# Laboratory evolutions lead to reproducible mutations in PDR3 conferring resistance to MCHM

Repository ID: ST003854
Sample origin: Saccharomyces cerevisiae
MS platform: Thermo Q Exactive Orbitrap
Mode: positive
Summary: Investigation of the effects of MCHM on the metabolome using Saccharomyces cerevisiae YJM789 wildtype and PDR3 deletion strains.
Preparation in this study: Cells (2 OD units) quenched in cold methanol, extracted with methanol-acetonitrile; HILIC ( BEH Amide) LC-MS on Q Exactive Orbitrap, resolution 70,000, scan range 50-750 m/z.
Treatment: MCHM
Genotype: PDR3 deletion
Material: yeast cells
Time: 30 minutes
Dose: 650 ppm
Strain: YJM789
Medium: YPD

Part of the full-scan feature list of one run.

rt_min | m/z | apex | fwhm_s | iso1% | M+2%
1.71 | 135.022 | 8.8e5 | 3 | - | -
1.71 | 237.135 | 8.4e5 | 5 | - | -
1.71 | 280.129 | 6.3e5 | 3 | - | -
1.71 | 106.951 | 5.6e5 | 6 | - | -
1.71 | 174.938 | 4.0e5 | 4 | - | -
1.71 | 231.072 | 3.9e5 | 3 | - | -
1.71 | 216.923 | 3.8e5 | 3 | - | -
1.71 | 378.900 | 3.5e5 | 3 | - | -
1.71 | 310.913 | 3.5e5 | 3 | - | -
1.71 | 199.991 | 3.1e5 | 5 | - | -
1.71 | 373.256 | 3.0e5 | 3 | - | -
1.71 | 215.126 | 2.7e5 | 4 | - | -
1.71 | 64.024 | 2.2e5 | 5 | - | -
1.71 | 248.882 | 1.7e5 | 4 | - | -
1.71 | 218.920 | 1.6e5 | 3 | - | -
1.71 | 274.274 | 1.3e5 | 6 | - | -
1.71 | 579.387 | 9.1e4 | 3 | - | -
1.72 | 164.921 | 2.6e6 | 5 | - | -
1.72 | 365.180 | 2.1e6 | 3 | - | -
1.72 | 362.927 | 1.9e6 | 4 | - | -
1.72 | 142.939 | 1.8e6 | 8 | - | -
1.72 | 242.161 | 1.6e6 | 4 | - | -
1.72 | 268.127 | 1.5e6 | 5 | - | -
1.72 | 276.171 | 1.5e6 | 3 | - | -
1.72 | 232.908 | 1.3e6 | 5 | - | -
1.72 | 183.965 | 1.3e6 | 7 | - | -
1.72 | 387.162 | 1.1e6 | 3 | - | -
1.72 | 430.914 | 1.1e6 | 3 | - | -
1.72 | 290.109 | 7.7e5 | 3 | - | -
1.72 | 300.896 | 7.1e5 | 4 | - | -
1.72 | 217.105 | 6.8e5 | 10 | - | -
1.72 | 291.093 | 6.3e5 | 4 | - | -
1.72 | 263.098 | 5.7e5 | 4 | - | -
1.72 | 65.014 | 5.7e5 | 6 | - | -
1.72 | 455.149 | 5.0e5 | 3 | - | -
1.72 | 106.040 | 4.3e5 | 6 | - | -
1.72 | 358.096 | 4.2e5 | 3 | - | -
1.72 | 368.883 | 3.5e5 | 3 | - | -
1.72 | 164.930 | 3.3e5 | 4 | - | -
1.72 | 64.009 | 3.2e5 | 7 | - | -
1.72 | 328.139 | 3.1e5 | 7 | - | -
1.72 | 80.949 | 2.4e5 | 3 | - | -
1.72 | 283.152 | 2.3e5 | 6 | - | -
1.72 | 304.187 | 2.1e5 | 6 | - | -
1.72 | 91.981 | 1.9e5 | 3 | - | -
1.72 | 64.011 | 1.8e5 | 3 | - | -
1.72 | 176.066 | 1.7e5 | 3 | - | -
1.72 | 429.319 | 1.7e5 | 5 | - | -
1.72 | 243.942 | 1.7e5 | 3 | - | -
1.72 | 83.022 | 1.2e5 | 4 | - | -
1.72 | 123.081 | 1.1e5 | 10 | - | -
1.72 | 203.053 | 1.1e5 | 3 | - | -
1.72 | 78.032 | 9.1e4 | 4 | - | -
1.74 | 255.158 | 1.8e6 | 4 | - | -
1.74 | 371.240 | 1.2e6 | 4 | - | -
1.74 | 64.019 | 9.0e5 | 5 | - | -
1.74 | 195.113 | 5.6e5 | 4 | - | -
1.74 | 142.948 | 3.9e5 | 6 | - | -
1.74 | 413.324 | 2.2e5 | 5 | - | -
1.74 | 289.154 | 1.9e5 | 6 | - | -
1.74 | 148.994 | 1.6e5 | 3 | - | -
1.74 | 64.002 | 1.2e5 | 3 | - | -
1.75 | 76.040 | 2.4e6 | 3 | - | -
1.75 | 290.171 | 1.8e6 | 3 | 13 | -
1.75 | 294.155 | 1.7e6 | 5 | - | -
1.75 | 339.164 | 1.4e6 | 3 | - | -
1.75 | 140.068 | 1.2e6 | 6 | - | -
1.75 | 309.130 | 1.2e6 | 3 | - | -
1.75 | 340.148 | 8.9e5 | 3 | - | -
1.75 | 341.182 | 8.0e5 | 3 | - | -
1.75 | 378.133 | 7.6e5 | 5 | - | -
1.75 | 247.140 | 5.5e5 | 3 | - | -
1.75 | 312.153 | 3.8e5 | 3 | - | -
1.75 | 338.135 | 3.6e5 | 11 | - | -
1.75 | 313.052 | 2.8e5 | 4 | - | -
1.75 | 140.011 | 2.6e5 | 9 | - | -
1.75 | 83.064 | 2.2e5 | 5 | - | -
1.75 | 281.136 | 2.0e5 | 5 | - | -
1.75 | 329.157 | 1.9e5 | 5 | - | -
1.75 | 253.141 | 1.6e5 | 5 | - | -
1.75 | 295.152 | 1.6e5 | 4 | - | -
1.76 | 214.006 | 2.3e6 | 2 | - | -
1.76 | 217.119 | 2.1e6 | 4 | - | -
1.76 | 144.066 | 1.5e6 | 4 | - | -
1.76 | 203.114 | 1.3e6 | 3 | - | -
1.76 | 254.111 | 1.3e6 | 2 | - | -
1.76 | 283.129 | 1.2e6 | 3 | - | -
1.76 | 329.182 | 9.9e5 | 4 | - | -
1.76 | 200.114 | 8.4e5 | 5 | - | -
1.76 | 385.292 | 3.8e5 | 10 | - | -
1.76 | 371.229 | 3.7e5 | 4 | - | -
1.76 | 369.298 | 3.3e5 | 13 | - | -
1.76 | 225.124 | 2.7e5 | 3 | - | -
1.76 | 105.046 | 2.5e5 | 6 | - | -
1.78 | 233.104 | 2.5e6 | 3 | - | -
1.78 | 400.219 | 2.4e6 | 6 | 19 | -
1.78 | 259.129 | 2.2e6 | 5 | - | -
1.78 | 422.201 | 2.0e6 | 3 | - | -
1.78 | 198.088 | 1.7e6 | 4 | - | -
1.78 | 245.113 | 1.6e6 | 4 | - | -
1.78 | 298.138 | 1.2e6 | 4 | - | -
1.78 | 341.266 | 9.7e5 | 10 | 21 | -
1.78 | 266.111 | 9.6e5 | 3 | - | -
1.78 | 227.103 | 9.1e5 | 3 | - | -
1.78 | 281.111 | 8.8e5 | 3 | - | -
1.78 | 143.082 | 7.9e5 | 3 | - | -
1.78 | 97.077 | 5.9e5 | 4 | - | -
1.78 | 437.194 | 2.2e5 | 6 | - | -
1.78 | 98.061 | 2.0e5 | 8 | - | -
1.78 | 355.246 | 1.7e5 | 6 | - | -
1.79 | 436.217 | 1.5e6 | 5 | - | -
1.79 | 134.081 | 1.5e6 | 4 | - | -
1.79 | 604.307 | 1.0e6 | 4 | - | -
1.79 | 170.043 | 9.9e5 | 4 | - | -
1.79 | 121.063 | 8.8e5 | 5 | - | -
1.79 | 125.071 | 8.0e5 | 4 | - | -
1.79 | 77.037 | 6.6e5 | 3 | - | -
1.79 | 351.164 | 4.4e5 | 4 | - | -
1.79 | 261.131 | 3.4e5 | 10 | - | -
1.80 | 472.277 | 2.0e6 | 3 | - | -
1.80 | 414.235 | 1.4e6 | 6 | 22 | -
1.80 | 243.134 | 1.4e6 | 4 | - | -
1.80 | 191.041 | 1.4e6 | 4 | - | -
1.80 | 188.103 | 1.1e6 | 2 | - | -
1.80 | 582.325 | 9.1e5 | 3 | - | -
1.80 | 365.106 | 8.8e5 | 3 | - | -
1.80 | 172.060 | 7.6e5 | 5 | - | -
1.80 | 131.047 | 6.7e5 | 5 | - | -
1.80 | 349.033 | 6.4e5 | 3 | - | -
1.80 | 57.022 | 6.4e5 | 3 | - | -
1.80 | 85.029 | 6.0e5 | 5 | - | -
1.80 | 311.124 | 5.7e5 | 3 | - | -
1.80 | 422.122 | 5.5e5 | 3 | - | -
1.80 | 75.032 | 4.8e5 | 4 | - | -
1.80 | 272.197 | 4.4e5 | 4 | - | -
1.80 | 295.114 | 4.2e5 | 5 | - | -
1.80 | 537.303 | 3.9e5 | 4 | - | -
1.80 | 412.219 | 3.8e5 | 5 | - | -
1.80 | 300.155 | 3.4e5 | 4 | - | -
1.80 | 103.063 | 3.3e5 | 4 | - | -
1.80 | 57.058 | 2.9e5 | 4 | - | -
1.80 | 243.007 | 2.5e5 | 6 | - | -
1.80 | 57.034 | 2.4e5 | 4 | - | -
1.80 | 336.157 | 1.7e5 | 6 | - | -
1.82 | 301.130 | 2.1e6 | 4 | - | -
1.82 | 178.009 | 1.7e6 | 5 | - | -
1.82 | 282.120 | 1.6e6 | 3 | - | -
1.82 | 322.107 | 9.2e5 | 3 | - | -
1.82 | 295.096 | 8.7e5 | 3 | - | -
1.82 | 271.129 | 5.9e5 | 4 | - | -
1.82 | 55.019 | 5.0e5 | 3 | - | -
1.82 | 238.038 | 4.8e5 | 4 | - | -
1.82 | 335.017 | 4.4e5 | 4 | - | -
1.82 | 85.053 | 2.9e5 | 3 | - | -
1.82 | 58.066 | 2.9e5 | 6 | - | -
1.82 | 162.113 | 2.5e5 | 10 | - | -
1.82 | 113.071 | 1.7e5 | 6 | - | -
1.83 | 401.203 | 7.0e5 | 4 | - | -
1.83 | 274.151 | 6.0e5 | 7 | - | -
1.83 | 273.167 | 3.9e5 | 14 | - | -
1.83 | 73.029 | 3.8e5 | 4 | - | -
1.83 | 89.048 | 2.8e5 | 3 | - | -
1.84 | 175.072 | 2.3e6 | 5 | - | -
1.84 | 229.143 | 2.0e6 | 3 | - | -
1.84 | 348.177 | 1.2e6 | 10 | - | -
1.84 | 263.106 | 1.1e6 | 3 | - | -
1.84 | 305.162 | 9.4e5 | 3 | - | -
1.84 | 587.286 | 8.1e5 | 6 | - | -
1.84 | 169.098 | 5.5e5 | 3 | - | -
1.84 | 111.056 | 4.9e5 | 10 | - | -
1.84 | 557.292 | 4.6e5 | 3 | - | -
1.84 | 115.051 | 3.4e5 | 5 | - | -
1.86 | 179.049 | 1.3e6 | 3 | - | -
1.86 | 231.098 | 1.3e6 | 4 | - | -
1.86 | 471.256 | 1.2e6 | 7 | 24 | -
1.86 | 529.298 | 1.2e6 | 4 | - | -
1.86 | 130.087 | 8.0e5 | 9 | - | -
1.86 | 346.047 | 6.0e5 | 2 | - | -
1.86 | 458.260 | 5.5e5 | 3 | - | -
1.86 | 373.208 | 5.3e5 | 5 | - | -
1.86 | 126.066 | 4.1e5 | 8 | - | -
1.86 | 274.274 | 2.1e5 | 34 | - | -
1.87 | 315.203 | 2.2e6 | 4 | - | -
1.87 | 269.113 | 1.6e6 | 3 | - | -
1.87 | 201.087 | 1.4e6 | 3 | - | -
1.87 | 297.108 | 1.3e6 | 4 | - | -
1.87 | 320.182 | 1.0e6 | 4 | - | -
1.87 | 86.097 | 9.9e5 | 6 | - | -
1.87 | 302.135 | 9.7e5 | 6 | - | -
1.87 | 251.070 | 7.8e5 | 3 | - | -
1.87 | 262.129 | 7.3e5 | 3 | - | -
1.87 | 110.522 | 7.3e5 | 6 | - | -
1.87 | 428.250 | 7.2e5 | 3 | - | -
1.87 | 357.213 | 6.1e5 | 4 | - | -
1.87 | 362.192 | 5.8e5 | 3 | - | -
1.87 | 278.123 | 5.8e5 | 5 | - | -
1.87 | 278.186 | 5.5e5 | 3 | - | -
1.87 | 133.061 | 5.1e5 | 3 | - | -
1.87 | 743.171 | 4.5e5 | 7 | - | -
1.87 | 125.083 | 3.0e5 | 14 | - | -
